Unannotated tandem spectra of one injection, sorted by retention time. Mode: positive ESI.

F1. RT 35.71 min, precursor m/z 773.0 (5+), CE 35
mass  Int. [%]
747.9  3
753.5  8
754.2  3
905.0  11
916.9  3
924.1  11
929.5  17
930.3  18
934.4  5
935.3  2
937.3  6
938.3  9
941.5  75
942.2  100

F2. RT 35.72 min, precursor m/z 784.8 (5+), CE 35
mass  Int. [%]
742.3  2
765.1  10
919.1  4
938.3  5
943.8  17
944.6  11
948.9  4
951.6  6
952.5  7
953.5  2
955.4  5
956.2  100
957.4  2

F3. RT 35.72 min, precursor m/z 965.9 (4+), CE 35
mass  Int. [%]
919.9  100
941.5  39
942.2  25
950.7  24
1155.0  17
1206.7  52
1210.7  19
1215.9  41
1216.7  59
1234.6  16
1239.8  22
1249.0  20
1255.2  41
1256.2  27

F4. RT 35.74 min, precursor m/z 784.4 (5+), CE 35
mass  Int. [%]
759.5  3
765.1  13
905.5  4
919.2  4
937.5  4
944.0  23
945.1  4
948.5  4
949.4  2
950.1  2
951.2  4
952.1  4
955.3  14
956.2  100

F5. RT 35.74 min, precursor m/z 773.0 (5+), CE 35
mass  Int. [%]
753.5  6
754.2  3
904.8  3
905.5  3
917.2  2
924.1  5
929.5  10
930.2  12
934.3  4
935.2  3
937.4  3
938.3  6
941.3  14
942.0  100

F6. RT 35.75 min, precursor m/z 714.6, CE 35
mass  Int. [%]
534.5  14
573.5  13
574.6  4
696.4  100

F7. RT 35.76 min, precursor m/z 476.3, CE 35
mass  Int. [%]
243.3  3
261.3  8
317.4  3
335.3  77
336.4  12
415.3  9
419.2  4
458.3  100
459.3  13

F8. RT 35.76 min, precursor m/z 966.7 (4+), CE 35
mass  Int. [%]
904.4  23
919.6  38
920.2  81
941.3  36
942.2  39
951.0  48
1153.8  25
1154.7  21
1193.3  26
1202.1  21
1206.9  55
1215.8  86
1216.7  81
1255.1  100

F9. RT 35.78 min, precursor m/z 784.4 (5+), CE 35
mass  Int. [%]
764.9  7
765.5  2
918.9  3
919.6  4
938.5  3
943.7  10
944.6  14
948.9  4
951.4  4
952.9  3
955.4  8
956.2  100

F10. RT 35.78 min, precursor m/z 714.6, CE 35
mass  Int. [%]
516.5  2
534.5  16
552.1  2
573.5  13
574.6  5
696.4  100

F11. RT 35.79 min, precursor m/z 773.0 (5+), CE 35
mass  Int. [%]
753.6  6
754.4  2
905.1  4
923.8  3
929.6  16
930.3  10
934.3  4
935.0  4
937.6  4
938.4  6
941.1  12
942.1  100

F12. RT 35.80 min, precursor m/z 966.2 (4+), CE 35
mass  Int. [%]
919.8  37
920.5  36
941.6  51
942.4  20
950.8  19
951.5  21
1154.2  42
1183.9  19
1201.1  27
1206.8  23
1216.0  100
1216.9  52
1255.0  44
1255.9  32

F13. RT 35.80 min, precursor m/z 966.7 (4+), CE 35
mass  Int. [%]
919.6  45
920.3  46
934.1  17
935.2  25
941.4  38
942.2  23
951.0  42
1183.0  18
1201.4  17
1207.2  30
1216.2  100
1217.1  62
1249.0  32
1255.4  56

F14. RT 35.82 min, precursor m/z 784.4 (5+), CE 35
mass  Int. [%]
764.9  17
901.6  3
904.9  4
909.6  5
919.6  4
938.3  6
941.6  5
943.5  5
944.4  36
948.9  8
951.3  4
952.1  9
955.8  100
956.6  75

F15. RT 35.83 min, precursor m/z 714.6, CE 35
mass  Int. [%]
516.5  3
534.5  17
573.5  15
574.6  5
696.4  100

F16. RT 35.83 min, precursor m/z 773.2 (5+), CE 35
mass  Int. [%]
753.5  4
754.1  7
904.9  4
905.8  4
924.0  5
925.2  3
929.2  3
930.0  22
934.4  2
935.1  3
937.1  2
938.0  7
941.1  12
941.9  100

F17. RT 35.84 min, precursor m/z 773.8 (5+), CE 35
mass  Int. [%]
753.6  8
905.1  5
924.3  3
930.0  22
934.3  2
935.3  3
937.3  3
938.3  6
941.2  8
942.0  100

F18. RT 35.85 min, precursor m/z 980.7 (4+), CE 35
mass  Int. [%]
929.9  33
934.3  64
941.2  19
951.1  16
955.9  61
1153.8  18
1154.5  17
1206.7  38
1215.7  41
1216.3  100
1268.0  19
1268.7  25
1274.0  35
1274.7  62

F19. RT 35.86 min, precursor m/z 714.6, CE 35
mass  Int. [%]
534.4  15
552.0  2
573.5  17
574.6  5
696.4  100

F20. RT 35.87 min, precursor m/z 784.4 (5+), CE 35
mass  Int. [%]
764.8  5
765.6  2
919.0  2
919.6  3
938.2  3
944.0  13
944.6  8
945.3  2
948.9  3
951.5  4
952.4  3
953.3  4
955.5  8
956.3  100

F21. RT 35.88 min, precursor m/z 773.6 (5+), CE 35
mass  Int. [%]
748.1  3
753.7  8
904.7  3
905.5  6
923.9  4
929.9  22
930.9  3
934.7  5
937.3  3
938.1  5
938.7  4
941.3  9
942.0  100

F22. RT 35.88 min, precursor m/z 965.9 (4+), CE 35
mass  Int. [%]
919.5  29
920.2  97
934.6  23
941.9  71
951.2  39
1154.2  45
1201.5  28
1206.6  31
1207.4  33
1216.0  100
1216.7  47
1250.1  28
1254.9  54
1255.7  41

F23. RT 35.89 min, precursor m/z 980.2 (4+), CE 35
mass  Int. [%]
929.2  29
934.0  79
934.8  33
951.4  37
955.8  67
1154.3  41
1182.9  27
1201.3  30
1206.5  30
1207.2  32
1215.5  40
1216.6  100
1258.3  32
1274.1  69

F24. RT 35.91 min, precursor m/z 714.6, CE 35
mass  Int. [%]
516.6  2
534.5  15
573.5  15
574.6  5
696.4  100

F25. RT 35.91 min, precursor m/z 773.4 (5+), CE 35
mass  Int. [%]
753.5  10
754.4  3
904.8  5
905.5  3
923.7  5
924.8  4
929.7  36
930.6  7
934.0  2
934.8  3
937.5  9
938.3  5
941.6  100
942.3  68

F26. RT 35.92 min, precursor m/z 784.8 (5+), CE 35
mass  Int. [%]
759.4  8
764.8  7
765.4  11
905.7  4
918.7  5
919.5  8
938.4  7
943.8  20
944.5  22
948.9  7
951.7  7
952.7  12
955.8  100
956.6  87

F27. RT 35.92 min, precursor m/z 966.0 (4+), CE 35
mass  Int. [%]
905.3  22
913.0  31
919.9  81
920.5  48
941.1  41
941.9  41
951.0  56
1201.4  25
1206.7  34
1216.0  100
1216.9  84
1239.3  28
1255.3  76
1256.2  26

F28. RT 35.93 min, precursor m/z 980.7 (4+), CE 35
mass  Int. [%]
923.3  18
930.1  19
933.9  24
934.6  35
948.8  20
951.2  18
955.8  50
962.1  21
1154.5  27
1182.7  23
1206.6  30
1215.8  57
1216.8  100
1274.1  42

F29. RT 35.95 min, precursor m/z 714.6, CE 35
mass  Int. [%]
516.6  3
534.4  16
573.5  15
574.6  5
696.4  100

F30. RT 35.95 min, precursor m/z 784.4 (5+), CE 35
mass  Int. [%]
765.1  7
919.1  5
938.3  6
943.5  3
944.3  20
949.1  6
951.7  6
952.7  7
955.5  15
956.3  100

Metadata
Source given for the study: Glycine max
Instrument: LTQ-FT (Thermo Fisher Scientific)
Sample: tissue: green seed; cultivar: Kamogawashichiri; organism: Glycine max
Data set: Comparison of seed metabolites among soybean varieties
